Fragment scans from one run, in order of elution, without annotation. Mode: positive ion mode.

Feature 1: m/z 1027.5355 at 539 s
243.097|33  365.134|999  366.137|255  367.137|42  495.268|32  496.270|47  663.434|26  664.456|29  665.458|29  685.435|113  686.435|57  687.438|31  1025.800|20

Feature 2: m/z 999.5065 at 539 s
152.097|23  204.181|25  233.105|34  249.106|26  281.236|24  336.171|23  337.102|999  337.233|22  338.106|172  339.110|26  340.350|22  439.204|29  495.261|30  496.265|30  497.272|30  505.388|56  521.376|23  522.234|22  557.433|22  580.949|22  612.441|25  685.433|191  686.437|94  687.450|26  687.779|23  897.683|25  996.732|24  997.686|28

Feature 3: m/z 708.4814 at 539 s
121.103|29  138.068|33  173.156|37  251.047|48  260.158|29  261.108|48  262.121|57  281.323|34  307.189|33  327.075|169  365.133|999  366.138|271  383.139|193  384.145|78  399.298|32  439.200|216  440.207|69  467.374|38  492.382|32  495.266|54  497.260|34  517.397|38  621.433|39  663.444|217  664.449|115  687.466|33  705.479|42  706.612|32

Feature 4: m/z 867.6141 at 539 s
93.070|218  115.109|291  117.088|554  157.100|263  173.149|999  175.132|409  177.120|218  185.122|218  203.838|218  221.180|209  231.194|817  232.195|363  233.175|272  255.232|336  325.199|218  337.101|390  337.126|254  364.302|236  365.134|327  371.233|236  455.322|263  505.407|209  523.334|263  595.453|236  679.492|236  785.529|390  786.075|218  864.640|372

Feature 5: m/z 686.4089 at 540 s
109.099|948  139.075|590  150.054|538  157.119|538  175.128|564  227.130|538  267.155|999  293.708|641  301.211|615  335.192|538  337.102|538  365.133|538  375.259|615  385.140|590  407.372|590  413.377|538  483.341|641  487.476|769  511.409|666  570.991|641  610.406|743  631.335|590  665.458|794  666.467|794  666.537|564  672.035|666  683.478|717  684.487|692

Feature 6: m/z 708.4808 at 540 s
117.092|36  135.078|27  197.149|29  263.175|28  269.240|28  319.257|46  320.850|28  327.079|74  327.138|28  365.133|999  366.138|261  367.143|116  368.156|32  383.140|80  383.192|32  396.918|33  439.202|159  440.200|29  495.262|56  528.738|29  531.306|28  552.361|35  663.453|104  664.452|96  665.464|45  704.625|28  705.509|46  706.480|44

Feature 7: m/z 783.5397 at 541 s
115.110|66  117.089|60  173.153|69  174.153|26  175.132|59  189.170|21  231.194|50  233.172|41  255.227|28  289.235|27  337.104|34  338.101|32  347.277|24  365.134|679  365.982|21  366.139|152  367.143|37  369.260|22  473.363|68  772.083|32  772.582|21  773.108|45  780.228|20  780.596|740  781.096|999  781.193|26  781.597|534

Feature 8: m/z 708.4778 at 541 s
103.075|37  117.090|31  125.096|41  192.149|32  214.162|35  227.131|32  307.106|77  325.225|32  327.070|73  327.750|35  365.135|999  366.137|302  367.135|32  383.141|90  435.822|34  439.197|138  440.207|83  495.272|52  496.275|53  607.395|44  647.434|32  663.453|114  664.453|46  665.459|49  693.255|34  706.378|35  706.489|48  706.599|39

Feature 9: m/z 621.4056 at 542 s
133.062|512  135.078|589  173.152|564  215.126|538  243.137|564  269.241|589  290.220|564  301.166|538  313.268|589  321.097|564  321.209|538  327.257|538  331.164|717  337.104|871  365.131|871  385.367|538  399.353|615  542.306|666  583.483|538  606.537|589  607.498|743  611.955|538  612.472|564  613.377|666  618.415|538  618.452|999  619.449|794  619.497|897

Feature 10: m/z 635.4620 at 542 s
93.070|287  115.113|337  116.085|275  117.089|599  169.116|325  173.156|811  189.052|287  199.145|275  231.190|399  233.167|537  241.157|300  272.205|387  283.265|300  325.210|412  337.101|986  365.128|649  411.359|549  414.826|312  541.399|312  555.305|300  626.974|999  627.477|537  627.968|399  630.113|462  632.466|312  632.826|350  633.461|612  633.552|524

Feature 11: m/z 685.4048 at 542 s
111.081|571  117.090|489  159.123|428  170.996|489  233.187|449  252.093|734  263.111|550  265.114|428  267.153|591  295.264|632  307.234|550  326.201|469  328.083|673  343.148|469  365.143|775  366.130|469  385.324|571  416.249|550  440.202|693  441.280|469  467.266|449  496.266|469  544.378|510  609.459|489  664.457|999  665.464|897  666.456|469  683.463|449

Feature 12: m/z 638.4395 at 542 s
117.090|141  141.110|124  165.126|71  173.148|100  175.131|71  241.160|71  243.100|74  243.174|71  272.195|118  298.745|94  325.196|239  337.102|227  338.101|165  356.781|74  365.130|124  387.208|74  429.266|74  501.883|74  618.583|74  626.973|209  627.482|250  627.981|112  628.474|139  629.451|118  635.490|890  635.989|999  636.492|392  636.563|74

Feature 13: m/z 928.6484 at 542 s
109.099|91  111.043|95  173.158|104  176.098|99  199.174|112  203.132|95  215.102|99  227.199|999  228.206|277  250.203|117  255.234|182  258.216|108  259.089|130  261.114|99  267.155|95  268.155|138  365.133|160  429.346|108  493.319|99  536.617|95  571.943|104  685.488|99  861.577|95  925.631|134  925.718|117  926.146|99  926.197|186  926.683|108

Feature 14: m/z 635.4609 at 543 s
115.108|417  117.090|549  125.094|284  157.125|185  173.151|873  174.155|205  212.173|198  231.191|437  298.743|265  299.244|179  299.730|172  300.717|172  325.195|179  327.753|251  336.766|218  337.103|840  338.104|198  365.126|271  366.132|231  386.308|185  387.810|212  429.376|198  615.076|179  617.453|258  626.975|946  627.475|999  627.980|410  629.949|205

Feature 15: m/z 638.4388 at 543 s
117.092|111  173.151|215  174.138|57  174.157|88  175.131|79  231.194|100  233.175|79  241.190|57  241.212|57  299.230|66  299.749|59  321.112|54  325.199|134  328.257|61  337.103|79  359.250|54  365.136|73  367.271|82  379.246|54  600.032|59  626.974|145  627.478|113  627.977|75  628.478|75  629.452|104  635.489|999  635.989|938  636.487|564

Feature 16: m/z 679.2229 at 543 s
141.111|63  214.173|45  251.044|68  261.108|134  262.116|61  307.106|51  327.077|133  331.131|41  335.181|43  337.103|590  337.240|45  338.106|134  365.133|999  366.136|428  367.144|81  383.139|204  439.200|321  440.205|56  495.270|119  495.356|48  607.379|113  608.388|56  663.450|255  664.454|96  676.506|46  676.590|46  676.947|45  677.487|113

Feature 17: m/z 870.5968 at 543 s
86.906|67  115.109|142  117.090|114  118.090|62  173.153|292  174.151|103  231.193|111  232.195|65  233.172|95  250.206|67  289.235|114  291.218|70  337.097|85  365.133|88  371.236|98  442.306|90  455.325|95  531.407|65  677.494|77  737.491|80  810.703|67  855.636|65  858.083|65  867.078|65  867.655|772  867.825|83  868.159|999  868.658|599

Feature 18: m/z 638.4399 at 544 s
115.109|116  116.115|39  117.093|71  173.152|126  176.133|36  231.191|84  233.170|48  241.197|33  269.715|47  270.224|61  291.217|36  299.239|44  337.105|57  356.779|58  385.797|35  413.381|33  485.333|37  487.317|35  626.971|183  627.476|195  627.977|112  628.478|44  629.447|89  635.487|988  635.890|36  635.987|999  636.490|523  636.569|34

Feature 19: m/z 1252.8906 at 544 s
117.087|709  222.095|838  255.234|612  267.164|773  278.184|677  337.102|805  338.105|677  352.305|612  365.138|709  366.141|612  379.213|773  396.229|677  423.360|773  454.169|612  477.319|677  492.405|645  505.390|580  546.313|741  546.411|805  621.434|999  778.585|612  853.674|838  883.665|516  910.663|677  1024.008|645  1205.618|741  1221.089|612  1249.791|516

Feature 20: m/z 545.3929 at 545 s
99.081|536  107.964|512  109.103|536  116.087|585  141.113|487  145.106|512  153.085|487  160.090|560  179.142|463  222.160|463  233.080|829  235.125|536  239.160|463  261.146|902  279.200|609  305.140|560  307.251|487  312.252|512  313.148|463  313.268|463  318.249|560  337.103|999  365.126|487  391.208|633  461.921|585  462.101|463  526.436|585  543.398|877

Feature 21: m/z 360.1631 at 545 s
105.005|23  105.032|347  106.035|84  109.099|21  127.074|23  149.126|27  163.073|999  164.078|105  165.084|23  173.113|21  209.152|20  246.037|21  275.049|29  343.144|20

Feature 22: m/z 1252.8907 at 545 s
115.110|999  117.087|647  117.118|310  141.091|296  173.150|478  175.131|310  192.090|267  223.888|310  235.131|267  261.102|338  281.246|310  307.248|267  315.192|521  321.242|281  337.107|310  340.116|310  365.136|563  397.434|281  501.366|281  545.421|380  621.429|267  634.502|324  637.505|352  695.559|380  704.454|267  710.435|310  759.547|281  1203.258|281

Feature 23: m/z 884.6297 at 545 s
95.083|69  115.110|77  123.111|69  143.082|72  163.072|66  173.127|66  193.023|58  199.169|98  200.175|82  200.860|61  219.215|66  227.198|999  228.201|201  255.234|98  299.743|61  342.121|58  365.138|127  441.309|58  472.324|66  500.351|64  545.370|69  545.422|138  573.365|61  597.404|61  640.601|66  869.366|69  880.563|66  882.688|72

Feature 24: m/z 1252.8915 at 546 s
97.064|418  115.076|527  117.093|999  129.065|436  157.118|363  169.119|363  173.153|999  175.136|363  191.183|418  201.111|454  231.193|799  232.191|381  235.189|381  245.029|363  249.116|363  287.227|363  327.225|400  337.097|363  349.185|363  363.268|381  373.917|363  752.911|400  786.557|381  841.740|400  867.733|381  983.155|381  1249.164|400  1249.611|381

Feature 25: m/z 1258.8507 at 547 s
97.102|130  115.113|148  141.113|123  151.114|142  205.189|123  233.169|136  233.916|123  237.013|123  259.163|136  398.394|148  453.386|167  545.218|160  605.456|154  633.422|136  634.423|130  640.440|136  688.464|130  731.592|136  746.537|142  945.722|130  1242.709|136  1253.950|925  1254.961|999  1255.104|154  1255.858|136  1255.962|734  1256.933|160  1256.995|167

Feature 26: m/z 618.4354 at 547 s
111.041|315  123.938|342  161.098|342  166.126|368  173.155|394  175.133|368  189.154|276  215.161|315  223.092|289  231.191|408  269.246|289  289.232|289  291.217|276  309.280|329  311.224|289  327.245|736  333.165|368  337.106|526  338.107|302  347.138|276  347.275|329  407.305|315  456.308|315  600.458|302  601.510|289  615.426|539  616.474|999  616.607|302

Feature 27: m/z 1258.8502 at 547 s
96.089|107  115.113|118  133.101|155  173.150|214  174.159|134  232.200|112  246.956|123  255.848|144  295.091|107  311.203|107  332.856|128  443.036|123  514.477|123  525.421|144  559.535|112  572.348|128  612.467|118  655.457|118  710.474|118  741.261|107  769.483|112  841.320|118  1196.313|134  1253.957|604  1254.958|999  1255.950|540  1256.872|144  1256.941|224

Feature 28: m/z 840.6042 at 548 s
114.095|53  135.074|55  166.057|48  173.160|51  189.091|51  217.084|53  227.199|999  228.201|290  229.203|89  263.079|51  270.228|53  278.218|55  279.088|80  290.908|55  298.729|68  300.015|72  337.098|53  365.144|123  383.281|51  445.194|58  619.301|60  641.433|51  744.568|68  751.445|63  787.612|51  794.366|51  802.580|51  838.582|51

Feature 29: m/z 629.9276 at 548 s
115.110|275  117.091|297  173.152|872  175.131|221  214.154|188  231.194|344  233.171|308  241.197|268  243.177|449  269.720|163  270.217|224  272.194|268  279.227|156  283.262|369  289.235|181  298.737|232  301.219|340  327.760|322  368.270|166  388.774|177  405.327|243  407.366|177  408.367|221  411.363|174  429.289|159  626.973|999  627.479|528  627.975|456

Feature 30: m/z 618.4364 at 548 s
106.058|337  115.112|999  129.052|580  157.121|351  173.152|904  174.153|729  175.130|661  209.075|351  231.194|364  233.170|526  255.190|324  269.248|567  291.224|553  319.244|337  327.255|324  329.232|324  333.165|432  337.102|405  365.136|446  406.359|324  425.315|351  426.290|378  429.297|473  473.324|594  599.447|675  615.936|540  616.321|351  616.476|675

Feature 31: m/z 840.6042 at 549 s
115.109|58  145.104|68  175.130|61  199.169|186  215.068|56  227.200|999  228.202|154  252.097|79  255.232|93  256.230|56  269.716|61  280.087|58  291.217|56  298.749|58  308.253|61  359.277|56  365.135|79  383.243|56  410.231|63  421.332|58  444.833|58  521.359|68  640.975|58  652.493|119  745.580|70  837.106|61  838.610|58  838.928|58

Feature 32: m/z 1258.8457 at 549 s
117.086|117  132.989|111  155.109|123  173.156|123  185.120|117  213.150|129  217.154|129  231.197|134  307.921|117  309.281|117  310.279|123  365.126|117  521.409|117  569.403|129  689.325|123  743.927|117  747.532|123  782.937|117  1120.940|117  1138.113|134  1210.140|146  1253.951|999  1254.466|117  1254.639|123  1254.952|718  1255.957|730  1256.231|117  1256.910|181

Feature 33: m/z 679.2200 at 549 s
92.059|25  105.030|26  161.118|28  191.097|24  233.173|32  254.172|25  261.105|81  267.200|25  269.245|24  272.192|25  283.258|29  330.738|26  337.040|25  337.103|392  338.109|85  339.110|31  341.288|24  362.923|24  365.134|999  366.138|286  367.138|75  381.284|29  429.297|25  640.441|46  664.471|39  675.528|25  677.463|69  677.502|36

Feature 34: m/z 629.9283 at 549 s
115.111|378  117.090|511  173.151|999  174.153|138  175.130|197  176.135|173  231.196|472  233.172|326  269.716|201  283.260|236  289.236|145  301.214|185  301.712|185  327.760|169  328.268|153  341.268|189  347.279|319  356.784|326  385.790|169  406.334|138  411.363|142  482.364|157  611.538|165  618.460|145  626.486|145  626.975|858  627.477|791  627.976|389

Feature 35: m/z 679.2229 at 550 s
112.049|27  119.084|26  131.107|28  145.096|26  173.153|38  185.131|28  233.169|40  235.155|29  261.106|65  283.253|43  319.908|26  323.238|30  330.737|28  334.297|35  337.102|541  338.106|183  339.103|41  345.240|27  365.133|999  366.136|334  367.138|58  367.310|29  426.385|26  475.315|27  663.456|50  675.491|34  676.514|33  677.425|27

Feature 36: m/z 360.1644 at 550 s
105.032|388  106.032|41  107.962|56  163.074|999  164.077|108  165.079|32  211.167|34  272.048|29  340.343|32  358.249|40  358.422|37

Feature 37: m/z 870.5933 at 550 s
115.110|134  117.087|56  130.158|54  159.135|50  173.152|111  175.132|100  205.123|48  233.170|79  289.233|82  301.235|63  337.105|77  347.279|82  351.220|48  355.267|50  359.258|59  365.132|163  425.232|56  445.298|48  465.394|52  533.371|48  640.939|52  645.265|50  801.903|50  820.458|54  862.084|54  867.657|560  868.161|999  868.662|512

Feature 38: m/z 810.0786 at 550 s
99.082|85  100.091|88  117.090|155  119.099|92  132.139|81  134.100|88  173.152|176  175.125|85  235.140|102  283.261|300  337.106|145  353.218|95  365.134|999  366.136|350  465.364|159  467.734|92  497.363|95  513.224|85  641.447|85  643.529|88  665.527|88  796.440|95  806.586|106  806.673|95  807.442|127  807.604|138  808.439|138  808.538|113

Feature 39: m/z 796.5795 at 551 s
115.112|42  119.088|35  145.125|38  151.143|30  165.155|30  173.152|50  175.131|30  199.168|70  200.164|31  227.198|999  228.201|180  231.193|29  232.177|28  245.196|29  255.229|58  298.740|49  323.287|58  337.103|68  338.112|40  365.131|80  436.315|31  463.367|28  485.356|35  570.469|31  597.949|30  601.398|38  743.534|28  794.629|29

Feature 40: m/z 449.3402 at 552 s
121.029|472  128.075|382  133.085|364  141.165|436  149.021|563  150.025|418  189.050|527  195.120|527  199.968|400  213.043|364  233.073|345  277.151|364  280.860|382  307.188|672  337.106|400  341.048|436  365.132|999  366.127|563  367.320|527  369.157|400  389.174|418  407.328|436  447.274|418  447.337|400  447.368|309

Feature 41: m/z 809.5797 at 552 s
115.076|66  115.110|87  132.988|50  160.100|50  163.074|143  171.123|46  173.153|120  265.140|52  269.718|54  283.263|93  291.225|48  306.256|48  320.997|56  365.134|999  366.137|372  366.179|64  367.137|87  370.824|50  465.367|91  507.385|50  550.896|52  793.561|62  801.097|58  806.539|79  806.670|56  807.541|145  807.594|110  808.000|48

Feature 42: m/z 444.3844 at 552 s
105.892|41  109.097|47  129.058|56  145.122|43  149.022|37  160.115|62  161.090|39  163.134|41  171.006|39  175.015|51  235.094|39  253.243|45  263.056|39  267.151|49  299.161|41  309.275|999  309.381|54  310.274|146  312.308|58  376.011|39  393.350|43  396.416|56  427.381|45  441.284|101  441.355|41  442.312|39  442.464|49  442.814|41

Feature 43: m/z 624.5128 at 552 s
133.082|396  148.122|247  167.103|257  173.151|356  231.181|237  232.978|257  233.166|228  261.104|317  262.106|237  269.713|218  270.216|257  272.192|228  281.250|237  289.154|218  293.201|277  294.206|228  299.158|257  299.240|218  365.129|366  371.245|445  381.106|228  463.410|237  620.968|336  621.322|237  621.432|594  621.990|237  622.438|999  622.937|613

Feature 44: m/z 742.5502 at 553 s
111.051|94  214.150|74  241.066|77  250.252|105  261.110|119  262.250|568  263.253|307  280.267|105  301.135|111  322.909|79  323.290|114  337.100|176  338.097|119  349.293|77  371.226|128  544.508|156  546.527|99  562.515|647  563.527|204  564.534|79  580.519|82  581.524|142  724.570|999  725.573|324  726.580|187  739.091|102  740.535|111  741.011|119

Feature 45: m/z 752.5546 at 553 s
97.097|43  105.068|52  107.051|45  125.097|54  141.120|49  144.078|45  201.108|49  214.147|45  219.054|51  221.160|56  227.198|999  228.203|103  237.114|45  255.230|63  283.265|94  308.251|47  337.101|99  365.139|85  374.270|45  480.304|45  505.385|47  574.070|49  706.583|47  735.575|47  748.623|63  749.552|56  750.596|94  750.643|103

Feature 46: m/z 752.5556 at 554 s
95.083|84  111.078|52  116.111|52  199.175|104  201.170|54  208.181|52  213.144|56  226.185|52  227.198|999  228.202|307  255.231|97  256.236|149  261.102|63  283.262|81  314.183|56  337.102|262  338.107|106  348.157|54  365.134|219  366.133|68  459.285|59  480.918|54  666.450|56  748.563|59  749.551|59  750.550|75  750.608|61  750.652|149

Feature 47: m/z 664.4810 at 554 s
115.108|359  117.088|398  173.149|304  232.189|180  255.112|211  255.155|195  269.247|265  269.728|195  271.261|180  273.150|180  279.722|187  299.237|187  320.184|187  325.196|336  326.204|180  327.766|234  337.105|359  365.135|999  366.135|757  395.360|218  648.268|195  655.992|242  656.981|289  661.492|297  661.576|195  662.159|297  662.483|304  662.581|289

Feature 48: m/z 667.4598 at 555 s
117.094|116  141.948|60  163.072|78  173.151|199  231.195|75  249.150|68  272.195|65  289.232|126  321.267|75  325.199|93  337.098|81  365.134|277  366.136|103  389.232|88  443.843|65  501.103|68  505.332|63  621.422|113  647.488|70  655.993|136  656.510|91  658.804|65  658.969|83  664.508|999  665.009|571  665.159|68  665.431|68  665.512|340

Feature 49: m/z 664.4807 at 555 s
115.111|615  117.091|293  133.091|130  173.152|605  231.194|317  233.176|235  255.113|187  270.198|130  289.231|183  325.194|192  331.283|130  337.107|250  365.133|999  366.137|418  405.308|159  446.301|130  543.392|178  620.423|178  655.998|745  656.494|509  656.992|202  657.507|283  659.460|163  661.488|235  661.583|135  661.811|183  662.508|288  662.811|139

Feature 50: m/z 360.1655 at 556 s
105.032|328  106.035|29  162.996|31  163.073|999  164.076|107

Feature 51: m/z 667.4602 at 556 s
115.111|75  117.088|71  173.152|133  175.130|35  231.193|44  232.197|26  269.719|42  298.737|46  311.218|23  365.137|75  366.139|52  367.140|23  407.298|26  427.307|39  429.280|32  621.421|39  655.991|114  656.397|23  656.498|98  656.993|58  657.504|57  658.462|30  658.972|29  659.966|34  664.508|971  664.950|33  665.010|999  665.511|436

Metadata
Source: Homo sapiens
Instrument: maXis
Run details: material: skin swab
Data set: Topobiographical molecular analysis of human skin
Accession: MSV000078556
